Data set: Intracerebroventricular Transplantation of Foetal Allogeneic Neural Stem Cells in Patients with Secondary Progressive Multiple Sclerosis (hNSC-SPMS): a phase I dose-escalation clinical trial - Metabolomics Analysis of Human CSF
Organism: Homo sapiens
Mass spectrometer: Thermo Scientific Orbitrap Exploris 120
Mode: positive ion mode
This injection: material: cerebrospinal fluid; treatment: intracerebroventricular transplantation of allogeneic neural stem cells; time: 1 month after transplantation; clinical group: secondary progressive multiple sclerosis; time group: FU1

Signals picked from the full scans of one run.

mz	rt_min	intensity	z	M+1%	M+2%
131.9744	0.05	9.7e5	-	-	-
159.9692	0.05	1.8e6	1	4	-
87.0042	0.05	1.8e6	-	-	-
118.5278	0.05	9.9e5	-	-	-
89.5069	0.06	1.6e7	-	-	-
110.0202	0.06	5.1e6	-	-	-
141.9586	0.06	4.9e6	1	3	-
182.9851	0.06	4.4e6	1	6	-
97.5146	0.06	1.7e6	-	-	-
77.9988	0.06	1.4e6	-	-	-
90.0085	0.06	9.6e5	-	-	-
88.5092	0.06	9.2e5	-	-	-
98.5122	0.06	2.6e7	-	-	-
99.0138	0.06	1.8e6	-	-	-
74.0965	0.06	1.3e6	-	-	-
113.9638	0.07	4.0e6	1	2	-
154.9903	0.07	1.6e6	1	5	-
74.5306	0.59	7.1e6	-	-	-
81.5207	0.59	5.1e6	1	1	-
70.0125	0.59	2.0e6	-	-	-
73.5318	0.59	5.6e7	1	0	-
90.5260	0.59	7.9e6	-	-	-
74.0323	0.59	6.2e6	-	-	-
74.0334	0.59	2.4e6	-	-	-
125.9864	0.59	2.0e6	-	-	-
79.0179	0.59	1.9e6	-	-	-
92.0402	0.59	1.9e6	-	-	-
84.0377	0.59	1.2e6	-	-	-
102.0341	0.59	1.2e6	-	-	-
91.0449	0.59	8.5e5	-	-	-
82.5372	0.60	1.4e8	1	0	-
83.5360	0.60	2.3e7	1	0	-
71.0291	0.60	1.8e7	1	1	1
110.0089	0.60	7.5e6	1	3	14
102.5529	0.60	4.6e6	1	1	-
100.0246	0.60	2.2e6	1	11	9
223.9890	0.60	2.1e6	1	22	28
83.0378	0.60	1.8e7	1	0	2
128.0194	0.60	1.2e7	1	3	15
83.0385	0.60	7.2e6	1	4	5
241.9997	0.60	6.1e6	1	24	28
265.0157	0.60	3.5e6	1	23	29
72.0278	0.60	1.9e6	-	-	-
71.5294	0.60	1.8e6	-	-	-
129.0202	0.60	1.4e6	1	9	-
82.0140	0.60	1.3e6	1	11	17
89.5451	0.60	9.6e5	-	-	-
146.0299	0.60	8.1e5	1	17	16
94.0452	0.61	3.0e7	1	1	-
151.0353	0.61	2.7e7	1	5	14
123.0405	0.61	4.8e6	1	12	13
95.0440	0.61	4.7e6	-	-	-
94.5457	0.61	4.1e6	-	-	-
152.0361	0.61	3.4e6	1	9	7
96.5529	0.61	3.0e6	-	-	-
91.5425	0.61	1.3e6	-	-	-
169.0458	0.61	1.1e6	1	10	12
111.0097	0.61	9.2e5	-	-	-
141.0510	0.61	8.5e5	1	15	12
71.5301	0.61	1.1e6	-	-	-
147.1128	0.62	1.8e6	-	-	-
318.9374	0.62	1.6e6	1	22	24
268.9605	0.62	8.2e5	1	22	29
386.9249	0.63	1.2e6	1	24	22
454.9124	0.63	9.5e5	1	24	25
272.9445	0.63	7.5e6	1	11	14
340.9319	0.63	4.1e6	1	13	14
204.9570	0.63	3.7e6	1	3	15
726.8619	0.63	7.6e5	1	29	-
408.9194	0.64	4.4e6	1	14	13
544.8945	0.64	3.1e6	1	19	16
612.8819	0.64	2.7e6	1	25	13
680.8693	0.64	2.6e6	1	24	14
748.8568	0.64	2.3e6	1	26	15
623.8791	0.64	8.1e5	2	38	-
476.9069	0.64	3.7e6	1	19	11
759.8539	0.64	2.0e6	1	22	-
816.8444	0.64	1.7e6	1	31	20
884.8317	0.64	1.4e6	1	33	15
861.8351	0.64	1.2e6	1	42	-
485.1127	0.64	1.1e6	1	37	26
895.8289	0.64	1.1e6	-	-	-
952.8194	0.64	7.9e5	1	27	17
288.9222	0.64	7.8e5	-	-	-
702.8639	0.65	1.9e7	1	10	3
634.8764	0.65	1.9e7	1	11	3
566.8889	0.65	1.9e7	1	10	3
770.8513	0.65	1.4e7	1	12	3
838.8386	0.65	1.0e7	1	14	4
906.8262	0.65	7.1e6	1	14	-
668.8703	0.65	6.2e6	-	-	-
736.8576	0.65	6.1e6	1	11	-
425.2147	0.65	5.0e6	1	22	4
804.8449	0.65	4.3e6	-	-	-
872.8324	0.65	3.1e6	-	-	-
600.8826	0.65	3.1e6	-	-	-
725.8604	0.65	2.0e6	-	-	-
353.2663	0.65	1.7e6	1	21	-
691.8666	0.65	1.7e6	1	37	-
827.8415	0.65	1.6e6	1	21	-
